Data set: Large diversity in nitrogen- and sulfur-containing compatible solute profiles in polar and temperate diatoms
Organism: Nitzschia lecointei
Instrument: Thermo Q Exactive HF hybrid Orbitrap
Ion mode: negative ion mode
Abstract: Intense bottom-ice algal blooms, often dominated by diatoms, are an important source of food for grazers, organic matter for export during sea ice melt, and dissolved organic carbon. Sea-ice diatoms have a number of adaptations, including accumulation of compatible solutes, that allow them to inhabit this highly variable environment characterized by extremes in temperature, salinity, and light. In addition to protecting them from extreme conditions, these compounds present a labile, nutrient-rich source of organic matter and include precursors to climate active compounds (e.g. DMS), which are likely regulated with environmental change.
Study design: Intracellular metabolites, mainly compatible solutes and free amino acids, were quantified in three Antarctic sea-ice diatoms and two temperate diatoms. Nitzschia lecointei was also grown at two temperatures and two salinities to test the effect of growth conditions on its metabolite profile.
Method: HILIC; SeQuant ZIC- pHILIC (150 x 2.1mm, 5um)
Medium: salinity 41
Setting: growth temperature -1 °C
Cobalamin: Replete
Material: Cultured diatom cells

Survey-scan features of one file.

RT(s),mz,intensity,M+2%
1059,191.019,9.2e4,-
1060,60.957,2.9e5,-
1060,246.930,1.4e5,-
1062,206.952,1.5e5,-
1063,200.094,1.2e5,-
1063,94.992,9.3e4,-
1064,157.051,4.8e5,-
1064,147.067,3.7e5,-
1064,238.949,1.8e5,-
1064,337.906,1.2e5,-
1064,125.023,8.6e4,-
1065,163.062,7.3e5,-
1065,105.045,7.2e5,-
1065,134.035,7.2e5,-
1065,131.035,6.6e5,-
1065,130.040,6.2e5,-
1065,162.067,4.6e5,-
1065,198.078,2.2e5,-
1065,89.013,1.8e5,-
1065,100.039,1.5e5,-
1065,120.019,1.5e5,-
1065,123.019,1.2e5,-
1065,84.019,1.6e5,-
1066,66.009,5.6e5,-
1066,61.017,5.4e5,-
1067,76.003,2.0e5,-
1067,73.028,1.3e5,-
1067,137.046,1.2e5,-
1067,101.060,1.2e5,-
1069,121.029,2.3e5,-
1069,134.981,1.0e5,-
1069,135.030,9.5e4,-
1070,133.051,4.5e5,-
1070,60.947,4.2e5,-
1070,97.040,3.0e5,-
1070,61.004,2.6e5,-
1070,116.024,2.2e5,-
1070,152.046,2.2e5,-
1070,190.073,2.1e5,-
1070,108.056,2.0e5,-
